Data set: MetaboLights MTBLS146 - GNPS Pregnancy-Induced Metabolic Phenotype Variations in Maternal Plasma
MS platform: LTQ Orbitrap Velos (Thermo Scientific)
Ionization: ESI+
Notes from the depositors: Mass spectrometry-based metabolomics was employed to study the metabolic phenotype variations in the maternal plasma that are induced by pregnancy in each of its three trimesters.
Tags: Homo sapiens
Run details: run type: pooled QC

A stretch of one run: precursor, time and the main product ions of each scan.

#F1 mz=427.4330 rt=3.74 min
• 338.761 | 30
• 339.773 | 1000
• 396.125 | 329
• 413.416 | 112

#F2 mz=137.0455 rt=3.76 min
• 90.985 | 127
• 93.110 | 127
• 95.066 | 175
• 107.096 | 42
• 109.055 | 446
• 118.989 | 1000
• 120.085 | 48

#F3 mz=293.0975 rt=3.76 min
• 114.125 | 22
• 132.123 | 1000
• 134.093 | 35
• 159.189 | 35
• 202.934 | 94
• 228.924 | 35
• 247.069 | 891
• 249.029 | 34
• 261.225 | 30
• 264.926 | 23
• 275.087 | 115

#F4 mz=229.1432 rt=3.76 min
• 70.098 | 83
• 83.097 | 38
• 88.120 | 53
• 101.110 | 28
• 111.062 | 57
• 124.065 | 39
• 129.077 | 319
• 141.107 | 45
• 142.105 | 387
• 147.045 | 371
• 170.106 | 28
• 193.075 | 111
• 197.085 | 23
• 201.024 | 27
• 211.152 | 1000

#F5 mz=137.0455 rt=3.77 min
• 81.084 | 107
• 91.053 | 106
• 93.079 | 155
• 94.130 | 32
• 107.114 | 27
• 109.099 | 434
• 110.150 | 23
• 118.991 | 1000
• 120.145 | 46

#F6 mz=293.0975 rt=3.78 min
• 114.146 | 32
• 132.124 | 1000
• 134.169 | 38
• 202.979 | 113
• 229.008 | 37
• 231.018 | 28
• 247.136 | 971
• 249.095 | 43
• 261.248 | 21
• 264.990 | 28
• 275.033 | 115

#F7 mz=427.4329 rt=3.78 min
• 338.927 | 33
• 339.723 | 1000
• 395.371 | 684
• 396.033 | 599
• 413.420 | 85

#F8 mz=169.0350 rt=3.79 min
• 123.156 | 35
• 125.047 | 33
• 126.063 | 79
• 127.082 | 37
• 137.007 | 25
• 141.052 | 1000
• 142.032 | 49
• 151.097 | 107
• 152.005 | 324
• 153.104 | 21

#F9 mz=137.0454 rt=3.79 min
• 91.064 | 73
• 93.085 | 185
• 107.034 | 32
• 109.104 | 472
• 119.006 | 1000
• 120.129 | 58

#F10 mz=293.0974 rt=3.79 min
• 114.151 | 32
• 132.115 | 1000
• 134.093 | 23
• 202.913 | 114
• 228.963 | 44
• 231.018 | 29
• 247.102 | 946
• 249.082 | 50
• 261.144 | 31
• 265.060 | 41
• 275.075 | 122

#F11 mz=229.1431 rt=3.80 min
• 83.115 | 33
• 101.118 | 30
• 111.072 | 53
• 124.088 | 36
• 129.091 | 310
• 141.141 | 47
• 142.121 | 377
• 147.035 | 360
• 170.105 | 44
• 182.998 | 23
• 185.016 | 21
• 193.116 | 109
• 197.081 | 25
• 201.081 | 25
• 211.124 | 1000

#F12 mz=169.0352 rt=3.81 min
• 109.090 | 41
• 123.100 | 53
• 125.085 | 44
• 126.133 | 80
• 127.101 | 71
• 133.027 | 21
• 137.101 | 36
• 141.035 | 1000
• 142.152 | 40
• 151.058 | 143
• 152.024 | 342

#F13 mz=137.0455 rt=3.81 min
• 81.102 | 103
• 91.074 | 95
• 93.077 | 110
• 95.069 | 233
• 107.136 | 30
• 109.097 | 383
• 110.056 | 25
• 118.978 | 1000
• 119.986 | 50

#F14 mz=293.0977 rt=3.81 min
• 132.142 | 1000
• 134.073 | 34
• 159.174 | 38
• 184.900 | 21
• 203.010 | 120
• 228.937 | 46
• 230.991 | 28
• 247.053 | 938
• 249.028 | 41
• 261.292 | 21
• 265.032 | 31
• 275.007 | 143

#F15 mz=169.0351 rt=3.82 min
• 111.096 | 42
• 123.129 | 72
• 125.039 | 47
• 126.029 | 67
• 127.027 | 73
• 136.939 | 43
• 141.032 | 1000
• 142.102 | 31
• 151.089 | 153
• 151.982 | 344

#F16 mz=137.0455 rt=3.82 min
• 91.079 | 132
• 93.112 | 137
• 109.124 | 471
• 118.995 | 1000
• 120.138 | 92

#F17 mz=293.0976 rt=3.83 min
• 132.141 | 967
• 134.163 | 35
• 202.974 | 134
• 228.975 | 55
• 230.993 | 36
• 247.078 | 1000
• 249.082 | 50
• 261.224 | 27
• 265.015 | 42
• 275.086 | 141

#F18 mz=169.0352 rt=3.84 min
• 109.090 | 61
• 111.072 | 56
• 123.165 | 91
• 125.148 | 63
• 126.021 | 115
• 127.112 | 92
• 133.083 | 22
• 137.014 | 80
• 139.119 | 20
• 141.050 | 1000
• 142.005 | 36
• 151.099 | 220
• 152.013 | 371

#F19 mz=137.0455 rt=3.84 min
• 91.014 | 151
• 93.063 | 171
• 94.069 | 38
• 105.065 | 23
• 109.106 | 452
• 110.111 | 21
• 117.964 | 25
• 119.001 | 1000
• 120.161 | 92

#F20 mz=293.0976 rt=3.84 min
• 114.151 | 29
• 132.176 | 965
• 134.092 | 30
• 184.936 | 24
• 202.984 | 137
• 228.960 | 50
• 231.010 | 39
• 247.078 | 1000
• 249.055 | 50
• 261.180 | 21
• 265.024 | 43
• 275.027 | 165

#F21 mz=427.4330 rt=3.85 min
• 340.050 | 629
• 395.410 | 1000
• 396.136 | 420
• 413.420 | 135

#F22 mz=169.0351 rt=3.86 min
• 99.055 | 22
• 109.049 | 57
• 111.145 | 58
• 123.122 | 122
• 125.160 | 102
• 126.017 | 81
• 127.011 | 113
• 133.078 | 46
• 136.934 | 95
• 141.066 | 1000
• 142.028 | 35
• 150.126 | 21
• 151.081 | 261
• 151.998 | 382

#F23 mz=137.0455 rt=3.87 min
• 90.977 | 136
• 93.084 | 81
• 95.128 | 165
• 108.117 | 21
• 109.082 | 429
• 110.096 | 27
• 118.963 | 1000
• 120.155 | 83

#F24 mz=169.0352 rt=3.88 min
• 109.080 | 77
• 111.139 | 54
• 123.121 | 140
• 125.047 | 111
• 126.093 | 110
• 127.092 | 157
• 133.093 | 45
• 137.003 | 128
• 141.064 | 1000
• 142.062 | 34
• 151.059 | 320
• 152.023 | 352

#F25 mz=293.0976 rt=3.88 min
• 132.162 | 908
• 134.112 | 29
• 185.079 | 21
• 202.968 | 159
• 229.002 | 53
• 230.994 | 41
• 247.077 | 1000
• 249.077 | 51
• 261.175 | 23
• 265.076 | 39
• 275.029 | 169

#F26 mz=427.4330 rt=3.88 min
• 339.419 | 998
• 340.052 | 1000
• 396.145 | 698
• 413.422 | 240

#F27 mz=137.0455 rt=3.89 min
• 91.084 | 112
• 93.116 | 114
• 107.073 | 20
• 109.095 | 422
• 119.003 | 1000
• 120.035 | 77

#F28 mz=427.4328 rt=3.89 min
• 284.137 | 29
• 394.708 | 225
• 395.735 | 1000
• 396.484 | 285
• 413.413 | 157
• 414.473 | 69

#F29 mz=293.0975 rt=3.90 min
• 114.139 | 29
• 132.144 | 920
• 134.107 | 33
• 184.922 | 28
• 202.968 | 157
• 228.955 | 60
• 230.980 | 49
• 247.085 | 1000
• 249.045 | 51
• 261.210 | 21
• 265.015 | 50
• 275.063 | 150

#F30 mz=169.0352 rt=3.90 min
• 109.123 | 96
• 123.141 | 189
• 125.114 | 157
• 126.111 | 99
• 127.080 | 225
• 133.126 | 48
• 137.006 | 108
• 139.122 | 24
• 141.086 | 1000
• 150.161 | 26
• 151.110 | 433
• 152.026 | 349
